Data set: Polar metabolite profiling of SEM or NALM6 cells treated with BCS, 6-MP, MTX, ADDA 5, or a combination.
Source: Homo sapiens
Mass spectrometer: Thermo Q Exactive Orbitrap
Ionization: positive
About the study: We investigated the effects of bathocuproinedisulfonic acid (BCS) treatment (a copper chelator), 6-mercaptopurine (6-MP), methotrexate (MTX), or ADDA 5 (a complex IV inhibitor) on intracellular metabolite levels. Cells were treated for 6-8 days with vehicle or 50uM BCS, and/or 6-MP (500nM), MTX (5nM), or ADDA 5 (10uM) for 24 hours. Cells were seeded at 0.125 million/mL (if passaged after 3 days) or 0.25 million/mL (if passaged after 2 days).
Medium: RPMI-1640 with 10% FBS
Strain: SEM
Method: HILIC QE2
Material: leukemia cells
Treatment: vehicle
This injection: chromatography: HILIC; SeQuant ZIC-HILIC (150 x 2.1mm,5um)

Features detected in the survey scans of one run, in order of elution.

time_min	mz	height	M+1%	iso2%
2.22	767.538	4.6e5	-	-
2.22	343.295	4.1e5	-	-
2.22	180.102	3.0e5	-	-
2.22	378.074	2.9e5	-	-
2.22	78.174	2.9e5	-	-
2.22	89.071	2.8e5	-	-
2.22	159.113	2.4e5	-	-
2.22	175.148	2.4e5	-	-
2.22	173.132	2.1e5	-	-
2.22	133.101	1.8e5	-	-
2.22	152.034	1.4e5	-	-
2.22	72.044	1.3e5	-	-
2.24	76.039	1.6e6	-	-
2.24	119.081	1.4e6	-	-
2.24	115.050	1.4e6	-	-
2.24	82.053	1.3e6	-	-
2.24	74.060	8.6e5	-	-
2.24	86.084	8.0e5	-	-
2.24	248.103	3.4e5	-	-
2.24	136.112	3.0e5	-	-
2.24	100.039	2.8e5	-	-
2.24	135.080	2.7e5	-	-
2.27	99.079	1.5e6	-	-
2.27	124.051	9.5e5	-	-
2.27	98.068	4.0e5	-	-
2.27	90.055	3.3e5	-	-
2.27	86.073	2.4e5	-	-
2.27	170.096	1.3e5	-	-
2.29	344.227	1.1e6	-	-
2.29	249.134	9.5e5	-	-
2.29	280.136	6.3e5	-	-
2.29	230.175	6.1e5	-	-
2.29	327.200	4.8e5	-	-
2.29	166.159	4.5e5	-	-
2.29	184.170	3.6e5	-	-
2.29	680.478	2.4e5	-	-
2.29	172.133	2.4e5	-	-
2.29	232.108	2.4e5	-	-
2.29	89.060	2.1e5	-	-
2.29	274.274	2.0e5	-	-
2.32	99.068	5.2e5	-	-
2.32	516.008	3.1e5	-	-
2.32	297.108	2.1e5	-	-
2.32	213.160	1.5e5	-	-
2.34	222.031	1.6e6	-	-
2.34	220.071	1.3e6	-	-
2.34	300.201	8.6e5	-	-
2.34	529.048	7.2e5	-	-
2.34	427.095	5.8e5	-	-
2.34	120.044	4.9e5	-	-
2.34	224.029	4.4e5	-	-
2.34	347.083	4.2e5	-	-
2.34	400.243	4.2e5	-	-
2.34	136.022	4.0e5	-	-
2.34	447.096	3.8e5	-	-
2.34	405.140	3.7e5	-	-
2.34	219.057	3.4e5	-	-
2.34	506.086	2.9e5	-	-
2.34	260.064	2.8e5	-	-
2.34	150.128	2.7e5	-	-
2.34	147.092	1.8e5	-	-
2.34	377.166	1.7e5	-	-
2.37	256.175	1.7e6	-	-
2.37	151.087	1.3e6	-	-
2.37	445.052	1.1e6	-	-
2.37	338.098	9.6e5	-	-
2.37	250.118	8.5e5	-	-
2.37	164.082	5.3e5	-	-
2.37	214.180	3.1e5	-	-
2.37	243.099	3.0e5	-	-
2.39	279.097	1.5e6	19	-
2.39	198.149	7.7e5	-	-
2.39	178.097	5.0e5	-	-
2.39	398.047	5.0e5	-	-
2.39	309.108	3.5e5	-	-
2.39	266.113	2.3e5	-	-
2.39	129.121	1.2e5	-	-
2.42	280.092	6.5e5	-	-
2.42	150.079	6.2e5	-	-
2.42	261.087	4.2e5	-	-
2.42	237.098	2.7e5	-	-
2.42	108.068	2.6e5	-	-
2.44	404.075	5.3e5	-	-
2.44	437.075	2.7e5	-	-
2.44	269.113	1.9e5	-	-
2.46	100.087	1.2e6	-	-
2.46	130.098	9.2e5	-	-
2.46	102.066	7.4e5	-	-
2.46	102.074	6.0e5	-	-
2.46	100.050	4.2e5	-	-
2.46	71.060	2.9e5	-	-
2.46	80.049	2.7e5	-	-
2.46	154.117	2.0e5	-	-
2.46	98.067	1.3e5	-	-
2.49	341.140	1.7e6	-	-
2.49	269.099	1.5e6	-	-
2.49	470.068	1.2e6	-	-
2.49	241.081	1.1e6	-	-
2.49	171.113	1.1e6	-	-
2.49	135.055	1.1e6	-	-
2.49	221.092	1.0e6	-	-
2.49	119.060	8.7e5	-	-
2.49	147.055	8.1e5	-	-
2.49	249.087	7.5e5	-	-
2.49	127.087	6.8e5	-	-
2.49	193.078	6.6e5	-	-
2.49	412.129	6.6e5	-	-
2.49	170.092	6.6e5	-	-
2.49	431.036	6.4e5	-	-
2.49	193.109	5.7e5	-	-
2.49	139.087	5.6e5	-	-
2.49	208.108	5.5e5	-	-
2.49	295.092	5.2e5	-	-
2.49	226.082	5.1e5	-	-
2.49	209.103	5.1e5	-	-
2.49	221.056	4.8e5	-	-
2.49	159.055	4.7e5	-	-
2.49	341.097	4.6e5	-	-
2.49	300.071	4.5e5	-	-
2.49	182.092	4.2e5	-	-
2.49	446.992	3.7e5	-	-
2.49	180.088	3.7e5	-	-
2.49	139.061	3.7e5	-	-
2.49	170.100	3.5e5	-	-
2.49	127.050	3.5e5	-	-
2.49	322.103	3.5e5	-	-
2.49	179.082	3.4e5	-	-
2.49	217.108	3.4e5	-	-
2.49	138.079	3.4e5	-	-
2.49	123.092	3.3e5	-	-
2.49	720.551	3.3e5	-	-
2.49	236.114	3.0e5	-	-
2.49	194.092	2.8e5	-	-
2.49	283.030	2.8e5	-	-
2.49	285.094	2.8e5	-	-
2.49	131.060	2.7e5	-	-
2.49	127.061	2.7e5	-	-
2.49	364.059	2.6e5	-	-
2.49	211.045	2.5e5	-	-
2.49	221.103	2.5e5	-	-
2.49	150.055	2.5e5	-	-
2.49	233.114	2.4e5	-	-
2.49	227.103	2.4e5	-	-
2.49	214.108	2.4e5	-	-
2.49	151.050	2.4e5	-	-
2.49	130.159	2.4e5	-	-
2.49	261.048	2.4e5	-	-
2.49	100.076	2.4e5	-	-
2.49	205.108	2.3e5	-	-
2.49	206.092	2.3e5	-	-
2.49	435.150	2.2e5	-	-
2.49	176.082	2.2e5	-	-
2.49	267.097	2.2e5	-	-
2.49	236.103	2.0e5	-	-
2.49	139.123	1.8e5	-	-
2.49	87.511	1.8e5	-	-
2.49	198.087	1.7e5	-	-
2.54	76.039	1.3e6	-	-
2.54	124.051	1.1e6	-	-
2.54	99.092	9.7e5	-	-
2.54	124.124	5.6e5	-	-
2.54	179.112	2.1e5	-	-
2.54	224.150	1.9e5	-	-
2.54	195.072	1.5e5	-	-
2.56	99.079	1.5e6	-	-
2.56	167.074	7.5e5	-	-
2.56	181.026	3.1e5	-	-
2.56	167.071	2.6e5	-	-
2.56	371.108	2.4e5	-	-
2.56	126.087	1.7e5	-	-
2.56	224.103	1.3e5	-	-
2.61	112.095	1.9e5	-	-
2.64	98.047	7.6e5	-	-
2.64	168.123	4.0e5	-	-
2.64	89.060	3.0e5	-	-
2.64	138.091	2.5e5	-	-
2.64	252.106	2.3e5	-	-
2.66	351.082	1.7e6	17	-
2.66	120.068	1.1e6	-	-
2.66	388.057	5.2e5	-	-
2.66	337.102	3.4e5	-	-
2.66	98.074	3.2e5	-	-
2.66	478.091	2.1e5	-	-
2.66	147.092	2.0e5	-	-
2.66	174.089	1.3e5	-	-
2.66	94.052	1.2e5	-	-
2.69	170.045	9.6e5	-	-
2.69	188.055	6.3e5	-	-
2.69	189.113	4.4e5	-	-
2.69	216.124	2.6e5	-	-
2.69	110.060	1.2e5	-	-
2.71	554.106	9.5e5	-	-
2.71	99.068	5.7e5	-	-
2.71	283.092	5.1e5	-	-
2.71	229.070	4.4e5	-	-
2.71	524.097	3.0e5	-	-
2.71	233.092	2.5e5	-	-
2.71	773.623	1.9e5	-	-
2.71	109.063	1.5e5	-	-
2.74	270.102	1.3e5	-	-
2.76	119.082	1.1e6	-	-
2.76	207.135	1.3e5	-	-
2.79	76.039	1.6e6	-	-
2.79	115.050	1.2e6	-	-
2.79	100.087	1.2e6	-	-
2.79	87.055	1.2e6	-	-
2.79	95.060	1.2e6	-	-
2.79	115.087	1.1e6	-	-
2.79	109.076	8.4e5	-	-
2.79	99.092	8.2e5	-	-
2.79	158.092	7.5e5	-	-
2.79	86.084	6.0e5	-	-
2.79	225.087	4.9e5	-	-
2.79	299.087	3.3e5	-	-
2.79	298.096	3.0e5	-	-
2.79	278.113	2.9e5	-	-
2.79	368.070	2.5e5	-	-
2.79	117.102	2.0e5	-	-
2.79	332.331	1.9e5	-	-
2.79	124.098	1.8e5	-	-
2.79	576.089	1.8e5	-	-
2.79	281.076	1.8e5	-	-
2.79	150.128	1.6e5	-	-
2.79	185.140	1.5e5	-	-
2.79	324.064	1.5e5	-	-
2.79	151.061	1.5e5	-	-
2.79	125.107	1.3e5	-	-
2.81	111.055	8.9e5	-	-
2.81	130.086	2.3e5	-	-
2.81	213.160	2.0e5	-	-
2.81	150.027	1.3e5	-	-
2.81	172.108	1.3e5	-	-
2.84	163.133	1.4e5	-	-
2.86	214.090	1.3e5	-	-
2.88	212.055	9.9e5	-	-
2.88	96.044	2.1e5	-	-
2.88	206.066	2.0e5	-	-
2.88	171.076	1.6e5	-	-
2.88	433.331	1.3e5	-	-
2.91	227.066	1.1e6	-	-
2.91	278.074	3.5e5	-	-
2.91	124.040	2.7e5	-	-
2.91	355.063	2.6e5	-	-
2.91	190.061	2.6e5	-	-
2.91	460.203	1.7e5	-	-
2.91	268.129	1.7e5	-	-
2.91	380.167	1.5e5	-	-
2.91	180.065	1.5e5	-	-
2.91	135.081	1.4e5	-	-
2.91	166.050	1.2e5	-	-
2.93	192.124	1.4e6	-	-
2.93	152.118	3.4e5	-	-
2.93	191.129	2.0e5	-	-
2.93	174.090	1.6e5	-	-
2.93	196.156	1.4e5	-	-
2.93	180.077	1.3e5	-	-
2.96	118.050	1.7e5	-	-
2.96	101.107	1.4e5	-	-
2.96	72.044	1.3e5	-	-
2.98	269.076	2.6e5	-	-
2.98	203.104	1.4e5	-	-
3.01	101.035	1.6e6	-	-
3.01	76.039	1.5e6	-	-
3.01	99.079	1.1e6	-	-
3.01	151.050	1.2e5	-	-
3.03	120.048	2.4e5	-	-
3.03	200.093	2.1e5	-	-
3.03	157.035	1.9e5	-	-
3.03	147.067	1.4e5	-	-
3.06	100.112	4.8e5	-	-
3.06	134.081	2.5e5	-	-
3.06	80.021	2.2e5	-	-
3.08	114.055	3.6e5	-	-
3.08	88.021	1.4e5	-	-
3.13	123.055	1.5e6	-	-
3.13	190.097	1.3e6	-	-
3.13	732.553	1.1e6	55	-
3.13	417.020	9.8e5	27	-
3.13	396.085	8.8e5	-	-
3.13	72.068	8.1e5	-	-
3.13	734.568	7.5e5	-	-
3.13	746.604	7.1e5	45	-
3.13	341.043	7.0e5	-	-
3.13	808.583	7.0e5	-	-
3.13	782.567	6.7e5	-	-
3.13	200.055	6.3e5	-	-
3.13	271.092	6.1e5	-	-
3.13	304.299	5.6e5	-	-
3.13	796.619	4.6e5	80	-
3.13	96.068	4.3e5	-	-
3.13	323.033	3.7e5	-	-
3.13	297.107	3.6e5	-	-
3.13	768.587	3.4e5	-	-
3.13	196.060	3.2e5	-	-
3.13	341.116	2.8e5	-	-
3.13	306.081	2.7e5	-	-
3.13	555.110	2.7e5	-	-
3.13	363.025	2.4e5	-	-
3.13	180.113	2.4e5	-	-
3.13	211.071	2.3e5	-	-
3.13	216.087	2.3e5	-	-
3.13	240.080	2.2e5	-	-
3.13	176.106	2.1e5	-	-
3.13	194.045	2.1e5	-	-
3.13	253.082	1.7e5	-	-
3.13	371.108	1.7e5	-	-
3.13	179.082	1.7e5	-	-
3.13	246.170	1.3e5	-	-
3.16	810.599	1.5e6	48	-
3.16	107.060	1.4e6	-	-
3.16	82.053	1.2e6	-	-
3.16	112.051	1.1e6	-	-
3.16	141.066	7.2e5	-	-
3.16	758.567	7.1e5	-	-
3.16	355.113	5.9e5	-	-
3.16	768.551	5.8e5	-	-
3.16	97.063	5.5e5	-	-
3.16	99.068	5.0e5	-	-
3.16	547.059	4.4e5	-	-
3.16	704.577	3.3e5	-	-
3.16	706.537	3.0e5	-	-
3.16	324.064	2.0e5	-	-
3.16	294.108	1.8e5	-	-
3.16	224.103	1.6e5	-	-
3.16	267.097	1.6e5	-	-
3.18	170.118	3.3e5	-	-
3.18	162.103	1.9e5	-	-
3.18	179.027	1.9e5	-	-
3.18	245.151	1.9e5	-	-
3.18	197.123	1.7e5	-	-
3.18	224.150	1.5e5	-	-
3.18	288.156	1.4e5	-	-
3.18	188.128	1.3e5	-	-
3.18	272.161	1.2e5	-	-
3.18	221.103	1.2e5	-	-
3.21	192.087	1.5e6	8	-
3.21	132.066	3.5e5	-	-
3.26	258.146	1.3e5	-	-
3.28	124.100	1.5e5	-	-
3.31	86.084	6.1e5	-	-
3.31	113.107	3.6e5	-	-
3.31	203.112	2.1e5	-	-
3.31	171.124	1.9e5	-	-
3.31	102.091	1.3e5	-	-
3.31	162.090	1.3e5	-	-
3.33	126.055	4.9e5	-	-
3.33	190.050	1.8e5	-	-
3.35	786.599	1.7e6	-	-
3.35	761.586	1.6e6	-	-
3.35	788.614	1.4e6	-	-
3.35	340.113	1.2e6	-	-
3.35	373.123	8.7e5	-	-
3.35	325.102	5.8e5	-	-
3.35	734.568	5.7e5	-	-
3.35	808.583	4.6e5	-	-
3.35	703.573	4.5e5	-	-
3.35	782.567	4.2e5	-	-
3.35	796.618	4.1e5	-	-
3.35	327.118	3.2e5	-	-
3.35	196.108	3.1e5	-	-
3.35	747.607	2.2e5	-	-
3.35	311.073	1.9e5	-	-
3.35	157.170	1.9e5	-	-
3.35	184.084	1.7e5	-	-
3.35	172.060	1.7e5	-	-
3.35	254.113	1.2e5	-	-
3.38	99.079	1.4e6	-	-
3.38	127.039	1.2e6	-	-
3.38	139.087	9.0e5	-	-
3.38	266.113	2.4e5	-	-
3.38	234.098	2.0e5	-	-
3.38	244.081	1.7e5	-	-
3.38	257.113	1.6e5	-	-
3.38	246.097	1.3e5	-	-
3.38	284.124	1.3e5	-	-
3.40	139.074	1.6e6	-	-
3.40	124.022	1.5e5	-	-
3.43	231.135	6.1e5	-	-
3.43	233.151	4.7e5	-	-
3.43	229.119	4.3e5	-	-
3.43	217.119	4.0e5	-	-
3.43	222.135	3.9e5	-	-
3.43	247.130	3.3e5	-	-
3.43	205.119	3.3e5	-	-
3.43	235.130	3.0e5	-	-
3.43	170.096	2.3e5	-	-
3.43	261.146	1.8e5	-	-
3.43	133.063	1.5e5	-	-
3.45	289.091	5.5e5	-	-
3.45	316.066	1.8e5	-	-
3.45	133.079	1.8e5	-	-
3.48	288.071	1.5e6	12	-
3.48	306.081	1.2e6	-	-
3.48	121.076	1.1e6	-	-
3.48	301.102	1.0e6	-	-
3.48	445.108	9.7e5	-	-
3.48	810.599	9.4e5	67	-
3.48	114.066	9.2e5	-	-
3.48	787.602	8.9e5	-	-
3.48	478.953	7.9e5	-	-
